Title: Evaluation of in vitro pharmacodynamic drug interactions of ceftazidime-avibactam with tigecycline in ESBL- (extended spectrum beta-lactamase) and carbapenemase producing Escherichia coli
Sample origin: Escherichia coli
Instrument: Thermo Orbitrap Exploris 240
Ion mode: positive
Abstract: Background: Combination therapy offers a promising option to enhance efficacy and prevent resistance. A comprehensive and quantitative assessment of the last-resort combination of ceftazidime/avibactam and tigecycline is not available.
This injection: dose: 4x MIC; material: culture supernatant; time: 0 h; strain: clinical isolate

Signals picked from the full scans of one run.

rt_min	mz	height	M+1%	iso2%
11.09	343.161	1.7e6	-	-
11.09	362.155	1.3e6	-	-
11.09	485.308	1.1e6	25	-
11.09	612.345	9.4e5	35	-
11.09	203.139	8.5e5	-	-
11.09	543.240	8.3e5	27	-
11.09	568.272	7.9e5	25	-
11.09	189.087	5.9e5	-	-
11.09	559.381	5.2e5	27	-
11.09	357.224	5.0e5	-	-
11.10	302.171	3.7e6	14	-
11.10	618.323	2.2e6	-	-
11.10	354.115	1.6e6	12	9
11.10	368.147	5.8e5	-	-
11.12	324.118	6.9e5	16	-
11.13	319.140	4.9e6	17	-
11.13	90.055	2.5e6	6	-
11.13	120.081	1.8e6	-	-
11.13	499.250	1.2e6	21	-
11.13	173.092	6.3e5	-	-
11.15	412.171	4.0e6	17	-
11.15	106.050	1.6e6	-	-
11.15	446.243	1.2e6	16	13
11.15	619.327	7.7e5	-	-
11.15	423.260	5.3e5	31	-
11.17	190.118	2.5e6	8	-
11.17	446.735	2.2e6	48	-
11.17	354.177	7.2e5	21	-
11.18	390.211	1.5e6	30	-
11.18	389.239	1.3e6	18	-
11.20	603.334	1.8e6	25	7
11.20	242.186	1.7e6	-	-
11.20	231.097	6.2e5	-	-
11.21	274.212	1.8e6	15	-
11.21	625.293	5.6e5	-	-
11.24	375.223	3.1e6	16	-
11.24	289.200	2.8e6	6	-
11.26	604.281	9.3e5	31	-
11.26	690.402	5.9e5	39	-
11.27	201.087	3.1e6	11	-
11.27	90.055	2.6e6	-	-
11.27	376.171	2.6e6	17	-
11.27	387.187	1.4e6	17	8
11.29	106.050	1.6e6	-	-
11.29	225.123	8.4e5	10	-
11.30	625.340	5.4e6	30	7
11.30	342.177	3.7e6	17	-
11.30	120.065	3.3e6	-	-
11.30	313.174	2.5e6	28	-
11.32	166.086	5.3e6	-	-
11.32	207.097	2.7e6	8	-
11.32	317.218	1.8e6	-	-
11.32	375.206	1.6e6	16	-
11.32	334.179	1.5e6	24	-
11.32	240.098	9.3e5	-	-
11.32	189.087	9.1e5	-	-
11.32	665.360	6.8e5	33	73
11.32	388.182	6.8e5	17	-
11.32	223.074	5.2e5	-	-
11.33	70.065	4.4e6	-	-
11.33	148.060	3.4e6	-	-
11.33	601.340	1.7e6	27	-
11.33	584.339	1.3e6	33	-
11.37	746.382	1.2e6	36	12
11.37	463.203	5.1e5	-	-
11.38	72.081	3.5e6	-	-
11.38	150.058	3.1e6	-	-
11.38	641.376	9.1e5	40	-
11.38	375.235	9.0e5	19	-
11.38	321.192	7.6e5	-	-
11.38	451.229	7.1e5	22	-
11.38	255.134	5.9e5	17	-
11.40	558.324	2.7e6	23	4
11.40	218.113	1.5e6	-	-
11.40	486.292	1.5e6	27	-
11.40	177.087	6.0e5	-	-
11.40	472.203	5.4e5	22	-
11.41	241.079	1.3e6	13	-
11.41	501.230	4.9e5	-	-
11.43	320.145	7.2e5	-	-
11.43	237.134	6.0e5	-	-
11.44	74.060	1.2e6	-	-
11.44	440.237	9.1e5	-	-
11.44	156.077	7.8e5	-	-
11.44	256.142	5.9e5	-	-
11.44	277.127	5.3e5	-	-
11.46	356.192	5.8e5	-	-
11.47	70.065	3.9e6	-	-
11.47	403.229	3.4e6	20	-
11.49	408.222	6.4e5	-	-
11.50	476.282	5.1e6	20	-
11.50	90.055	2.4e6	-	-
11.50	440.166	8.6e5	25	-
11.50	517.224	7.6e5	20	-
11.50	259.129	6.6e5	-	-
11.50	312.166	5.5e5	-	-
11.50	802.843	5.3e5	83	-
11.52	472.214	1.1e6	18	-
11.52	278.153	7.6e5	13	-
11.52	643.351	7.0e5	24	-
11.52	402.245	6.9e5	15	-
11.52	564.238	6.5e5	30	-
11.53	70.065	4.6e6	-	-
11.53	72.081	3.4e6	-	-
11.53	120.065	3.0e6	-	-
11.53	282.178	1.1e6	14	-
11.53	296.109	5.3e5	-	-
11.55	226.082	1.0e6	-	-
11.55	632.335	6.9e5	36	-
11.55	260.208	6.4e5	-	-
11.57	542.256	1.6e6	32	-
11.57	602.325	1.4e6	33	-
11.57	207.097	1.4e6	10	-
11.57	519.386	1.2e6	31	-
11.57	485.235	1.2e6	18	-
11.57	253.085	6.9e5	-	-
11.57	373.244	5.6e5	-	-
11.58	597.334	4.5e6	25	5
11.58	242.186	3.6e6	14	-
11.58	294.167	1.7e6	14	-
11.58	604.281	6.5e5	27	-
11.60	86.096	5.8e6	-	-
11.60	261.194	1.8e6	7	-
11.60	554.304	1.5e6	29	-
11.60	379.208	7.6e5	16	-
11.60	416.166	5.6e5	-	-
11.61	72.081	3.2e6	-	-
11.61	810.361	2.2e6	39	13
11.61	205.082	2.0e6	11	-
11.61	129.102	7.5e5	-	-
11.61	630.272	6.7e5	34	-
11.63	352.063	7.0e5	-	-
11.63	248.124	5.3e5	-	-
11.63	84.081	5.0e5	-	-
11.64	357.249	1.1e6	26	-
11.64	497.208	9.5e5	-	-
11.64	147.113	8.8e5	-	-
11.64	250.105	7.9e5	-	-
11.64	287.064	5.4e5	-	-
11.66	271.090	3.3e6	10	-
11.66	275.190	1.0e6	-	-
11.67	150.058	2.6e6	-	-
11.67	120.081	1.7e6	-	-
11.67	213.087	7.1e5	-	-
11.67	249.101	5.4e5	-	-
11.67	481.196	4.9e5	-	-
11.69	375.223	4.0e6	16	-
11.69	417.245	2.4e6	18	-
11.69	504.277	1.9e6	22	-
11.70	72.081	3.1e6	-	-
11.70	90.055	2.4e6	-	-
11.70	497.282	1.9e6	21	-
11.70	444.281	5.8e5	27	-
11.72	418.218	1.7e6	25	-
11.72	362.155	1.6e6	19	-
11.72	257.161	8.8e5	20	-
11.72	350.155	7.8e5	18	-
11.72	374.155	7.1e5	18	-
11.72	361.208	5.6e5	-	-
11.73	299.100	4.6e6	12	2
11.73	249.145	2.8e6	26	-
11.73	376.171	9.6e5	18	-
11.73	317.145	8.2e5	15	-
11.73	189.087	7.5e5	-	-
11.73	187.071	7.3e5	-	-
11.73	573.250	7.2e5	26	-
11.73	479.224	6.6e5	-	-
11.73	382.172	5.0e5	24	-
11.75	74.023	4.8e6	3	-
11.75	184.073	2.2e6	-	-
11.75	553.290	1.6e6	51	-
11.75	192.086	5.6e5	-	-
11.76	162.097	2.6e6	-	-
11.76	70.029	1.9e6	-	-
11.76	373.171	9.1e5	14	-
11.76	346.221	7.8e5	-	-
11.76	471.292	7.6e5	-	-
11.76	136.049	6.5e5	-	-
11.78	135.048	3.4e6	-	-
11.78	331.234	9.3e5	15	-
11.78	544.319	5.4e5	22	-
11.78	138.058	5.1e5	-	-
11.80	235.092	3.9e6	9	-
11.80	416.159	2.4e6	19	-
11.80	70.029	1.6e6	-	-
11.80	329.156	7.1e5	-	-
11.80	134.041	6.0e5	-	-
11.81	89.043	7.2e5	-	-
11.81	501.245	5.2e5	-	-
11.81	134.048	5.1e5	-	-
11.81	217.082	5.1e5	-	-
11.83	156.072	1.1e6	-	-
11.83	441.209	5.5e5	-	-
11.84	460.251	6.6e5	18	-
11.84	115.088	5.2e5	-	-
11.86	156.073	1.5e6	-	-
11.86	156.082	6.3e5	-	-
11.86	156.103	5.4e5	-	-
11.87	156.081	1.5e6	-	-
11.89	411.718	1.4e6	-	-
11.89	526.298	6.9e5	28	-
11.90	86.096	4.8e6	-	-
11.90	294.167	4.4e6	14	-
11.92	205.082	3.4e6	7	-
11.92	275.184	2.0e6	-	-
11.92	163.071	1.3e6	-	-
11.92	448.182	6.7e5	-	-
11.93	157.074	1.9e6	-	-
11.93	361.244	8.1e5	18	-
11.95	411.216	3.7e6	-	-
11.95	175.144	2.3e6	9	-
11.95	70.064	8.8e5	-	-
11.96	235.119	4.1e6	11	-
11.96	104.070	2.3e6	-	-
11.96	156.080	1.7e6	11	22
11.96	375.235	8.7e5	-	-
11.96	254.127	7.2e5	-	-
11.96	821.424	6.3e5	-	-
11.98	275.111	5.6e5	-	-
11.98	498.303	5.5e5	15	-
12.00	166.086	5.5e6	-	-
12.00	70.065	4.5e6	-	-
12.00	246.171	1.1e6	-	-
12.00	469.276	9.0e5	-	-
12.00	331.233	8.9e5	17	-
12.00	414.271	6.7e5	24	-
12.01	86.096	5.9e6	-	-
12.01	189.160	5.5e6	10	-
12.01	120.065	2.9e6	-	-
12.01	84.080	9.6e5	-	-
12.03	84.079	9.7e5	-	-
12.03	491.198	6.2e5	28	-
12.04	362.155	4.0e6	13	-
12.04	491.354	2.9e6	25	-
12.04	247.178	2.7e6	11	10
12.04	129.102	1.7e6	-	-
12.04	228.170	6.3e5	11	-
12.04	61.546	5.8e5	-	-
12.06	375.223	6.1e6	16	-
12.06	643.340	1.6e6	25	-
12.06	341.218	1.2e6	17	-
12.06	532.235	5.0e5	24	-
12.07	150.058	2.7e6	-	-
12.09	299.100	4.7e6	10	-
12.09	423.223	7.8e5	21	-
12.10	259.092	1.5e6	-	-
12.10	574.318	5.5e5	28	-
12.12	226.082	4.0e6	11	-
12.12	74.060	1.1e6	-	-
12.12	182.092	9.8e5	14	-
12.12	180.077	5.6e5	-	-
12.12	187.071	5.4e5	-	-
12.13	446.260	1.0e6	-	-
12.17	303.202	5.0e6	14	-
12.17	136.589	7.6e5	-	-
12.18	166.086	5.1e6	-	-
12.18	558.251	8.1e5	-	-
12.18	407.697	6.3e5	29	-
12.18	586.318	5.9e5	31	-
12.18	528.288	5.3e5	30	-
12.20	86.096	5.1e6	-	-
12.20	449.187	7.0e5	25	-
12.20	425.261	5.4e5	20	-
12.21	317.218	3.1e6	17	-
12.21	117.074	1.3e6	-	-
12.21	328.185	8.1e5	28	-
12.23	373.171	1.1e6	23	-
12.23	333.192	5.6e5	20	-
12.24	436.208	2.5e6	32	-
12.26	72.081	3.4e6	-	-
12.26	150.058	2.9e6	-	-
12.27	274.179	3.1e6	9	16
12.27	217.082	1.8e6	9	-
12.27	106.050	1.1e6	-	-
12.27	257.074	5.9e5	-	-
12.29	400.230	3.1e6	22	-
12.29	72.079	9.2e5	-	-
12.29	696.343	5.7e5	-	-
12.29	234.108	4.9e5	-	-
12.30	166.086	4.6e6	-	-
12.30	547.367	3.8e6	27	-
12.30	68.547	7.9e5	-	-
12.32	296.169	5.4e5	-	-
12.35	322.187	4.9e6	17	-
12.35	193.082	1.9e6	7	-
12.35	695.340	1.8e6	64	-
12.35	561.780	6.6e5	-	-
12.37	407.229	3.8e6	18	-
12.37	525.769	5.6e5	25	-
12.38	365.185	9.8e5	15	-
12.38	421.186	8.1e5	17	-
12.40	767.403	9.3e5	39	10
12.40	343.209	5.3e5	-	-
12.41	90.055	2.2e6	-	-
12.41	267.134	1.1e6	19	-
12.41	110.071	5.3e5	-	-
12.41	388.230	5.0e5	-	-
12.41	345.224	4.9e5	-	-
12.43	460.312	3.0e6	24	-
12.43	542.256	8.4e5	-	-
12.44	362.155	3.0e6	17	-
12.44	241.082	1.3e6	10	-
12.44	74.060	1.1e6	-	-
12.44	299.084	9.4e5	11	-
12.44	226.155	9.2e5	-	-
12.44	267.158	7.3e5	-	-
12.44	429.245	6.5e5	27	-
12.44	88.039	5.6e5	-	-
12.44	553.198	5.0e5	-	-
12.46	86.096	4.4e6	-	-
12.46	176.055	9.8e5	-	-
12.46	161.128	7.5e5	-	-
12.46	84.081	5.8e5	-	-
12.47	278.663	2.0e6	24	-
12.47	497.259	1.2e6	23	-
12.47	272.160	6.3e5	-	-
12.47	431.188	6.1e5	-	-
12.47	556.319	5.4e5	-	-
12.47	339.179	5.0e5	-	-
12.49	227.114	1.7e6	-	-
12.51	294.181	3.7e6	17	-
12.51	175.119	2.7e6	5	-
12.51	273.169	1.6e6	-	-
12.51	133.584	7.7e5	-	-
12.51	70.064	5.7e5	-	-
12.52	378.150	2.0e6	17	-
12.52	137.091	1.9e6	-	-
12.52	191.066	1.6e6	-	-
12.52	246.191	9.5e5	-	-
12.52	420.222	6.7e5	-	-
12.52	239.114	6.5e5	-	-
12.52	497.760	6.2e5	45	-
12.54	382.172	6.4e5	15	-
12.54	490.250	5.1e5	-	-
12.55	150.058	2.9e6	-	-
12.55	247.178	1.7e6	13	-
12.55	102.055	8.9e5	-	-
12.57	228.170	3.0e6	16	-
12.57	517.772	2.2e6	54	-
12.57	403.230	1.0e6	21	-
12.57	129.102	7.4e5	-	-
12.57	72.079	7.1e5	-	-
12.58	217.082	3.9e6	8	-
12.58	562.277	1.1e6	51	-
12.58	348.140	9.2e5	17	-
12.58	360.140	7.0e5	18	-
12.60	86.096	4.8e6	-	-
12.60	404.202	1.5e6	13	-
12.60	303.202	9.8e5	14	-
12.61	361.208	5.7e6	15	-
12.61	372.224	2.6e6	-	-
12.63	400.230	5.4e5	-	-
12.64	373.171	6.1e5	23	-
12.66	192.086	1.4e6	10	-
12.66	334.179	1.3e6	36	-
12.66	74.060	1.0e6	-	-
12.67	532.267	7.7e5	48	-
12.69	90.055	2.2e6	-	-
12.69	395.203	1.2e6	18	-
12.69	157.108	8.7e5	13	-
12.69	386.239	6.1e5	-	-
12.69	245.113	5.6e5	-	-
12.70	86.096	4.8e6	-	-
12.70	150.058	2.7e6	-	-
12.70	425.262	2.6e6	21	-
12.70	314.171	6.7e5	15	-
12.70	519.259	6.3e5	50	-
12.70	456.724	6.1e5	42	-
12.72	402.187	3.7e6	17	3
12.72	188.176	7.8e5	-	-
12.74	411.223	4.3e6	21	-
12.74	483.243	8.1e5	44	-
12.74	386.132	7.4e5	-	-
12.74	727.888	5.7e5	90	-
12.74	485.235	5.0e5	42	-
12.75	375.223	5.3e6	18	-
12.75	329.193	6.1e5	14	-
12.75	347.228	6.1e5	12	-
12.75	625.809	5.6e5	61	-
12.77	226.155	4.8e6	11	-
12.77	245.163	2.3e6	8	-
12.77	70.064	1.4e6	-	-
12.77	506.245	8.4e5	21	-
12.77	84.081	6.1e5	-	-
12.78	333.213	5.2e6	14	-
12.78	407.196	2.0e6	17	-
12.78	122.586	8.7e5	-	-
12.80	303.112	7.3e5	15	-
12.81	421.186	1.7e6	18	-
12.81	235.092	1.1e6	-	-
12.81	267.109	1.1e6	16	-
12.81	262.139	7.5e5	18	11
12.81	212.066	6.4e5	-	-
12.81	415.219	5.2e5	-	-
12.81	271.103	5.1e5	-	-
12.83	86.096	4.9e6	-	-
12.83	367.197	1.5e6	20	-
12.83	532.283	6.7e5	23	-
12.83	590.788	5.3e5	51	-
12.84	90.055	2.1e6	-	-
